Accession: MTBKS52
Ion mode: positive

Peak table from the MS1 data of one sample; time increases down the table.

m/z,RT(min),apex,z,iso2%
102.094,7.85,6.1e0,-,-
169.986,7.86,2.3e1,-,-
117.959,7.86,7.3e0,-,-
641.252,7.86,1.8e1,-,-
101.016,7.86,6.1e0,-,-
113.017,7.87,1.0e1,-,-
524.268,7.87,7.1e0,-,-
513.295,7.88,2.1e1,-,-
176.976,7.88,7.1e0,-,-
607.312,7.89,3.1e1,-,-
258.237,7.89,1.1e1,-,-
506.288,7.90,6.1e0,-,-
201.013,7.91,1.3e1,-,-
682.289,7.92,2.0e1,-,-
641.264,7.92,1.8e1,-,-
171.999,7.92,1.6e1,-,-
312.126,7.92,1.3e1,-,-
130.007,7.92,9.1e0,-,-
607.324,7.93,2.9e1,-,-
113.013,7.93,6.1e0,-,-
140.960,7.93,6.1e0,-,-
156.993,7.94,1.2e1,-,-
273.220,7.94,1.2e1,-,-
112.979,7.94,7.1e0,-,-
566.324,7.94,6.1e0,-,-
547.303,7.95,2.8e1,-,-
139.989,7.95,1.9e1,-,-
127.037,7.95,7.1e0,-,-
332.631,7.95,6.8e0,-,-
182.984,7.96,2.1e1,-,-
117.932,7.96,7.1e0,-,-
184.988,7.97,1.6e1,-,-
158.009,7.97,1.3e1,-,-
102.091,7.97,6.1e0,-,-
154.995,7.98,2.5e1,-,-
607.311,7.98,1.5e1,-,-
101.069,7.98,4.2e0,-,-
144.988,7.99,6.1e0,-,-
169.983,8.00,1.9e1,-,-
201.007,8.00,1.1e1,-,-
100.013,8.00,9.0e0,-,-
115.969,8.01,2.4e1,-,-
569.336,8.01,9.1e0,-,-
258.893,8.02,1.9e1,-,-
110.020,8.02,2.5e1,-,-
565.293,8.03,1.9e1,-,-
112.962,8.04,1.3e1,-,-
102.035,8.06,4.3e0,-,-
149.030,8.07,1.0e1,-,-
486.309,8.07,5.1e0,-,-
159.970,8.08,1.7e1,-,-
111.985,8.08,3.1e1,-,-
143.967,8.09,1.9e1,-,-
113.019,8.09,7.1e0,-,-
154.995,8.10,2.7e1,-,-
184.983,8.10,2.0e1,-,-
171.992,8.10,1.8e1,-,-
176.970,8.11,5.1e0,-,-
130.008,8.12,5.4e0,-,-
112.519,8.13,9.1e0,-,-
567.314,8.13,7.1e0,-,-
111.523,8.15,1.7e1,-,-
145.953,8.15,1.1e1,-,-
201.015,8.18,1.0e1,-,-
169.980,8.19,2.1e1,-,-
143.961,8.19,1.7e1,-,-
241.896,8.20,2.3e1,-,-
163.996,8.20,4.1e0,-,-
117.967,8.21,1.1e1,-,-
145.929,8.22,1.9e1,-,-
139.990,8.23,2.5e1,-,-
114.972,8.23,1.2e1,-,-
102.093,8.24,7.1e0,-,-
182.984,8.25,2.7e1,-,-
109.525,8.25,5.1e0,-,-
100.509,8.26,2.6e1,-,-
112.520,8.27,1.2e1,-,-
101.508,8.27,5.1e0,-,-
154.995,8.29,2.5e1,-,-
171.998,8.29,2.0e1,-,-
101.010,8.29,6.1e0,-,-
199.986,8.30,7.1e0,-,-
131.970,8.30,6.1e0,-,-
204.966,8.31,5.7e0,-,-
159.965,8.33,2.0e1,-,-
142.992,8.33,7.1e0,-,-
243.895,8.33,5.1e0,-,-
117.930,8.35,6.1e0,-,-
111.984,8.35,3.2e1,-,-
102.093,8.36,8.1e0,-,-
243.885,8.37,7.1e0,-,-
114.965,8.37,6.1e0,-,-
549.291,8.37,5.1e0,-,-
139.990,8.38,2.1e1,-,-
112.522,8.38,1.3e1,-,-
115.968,8.39,2.2e1,-,-
547.307,8.39,9.1e0,-,-
112.962,8.40,1.3e1,-,-
158.155,8.43,6.1e0,-,-
158.011,8.44,1.7e1,-,-
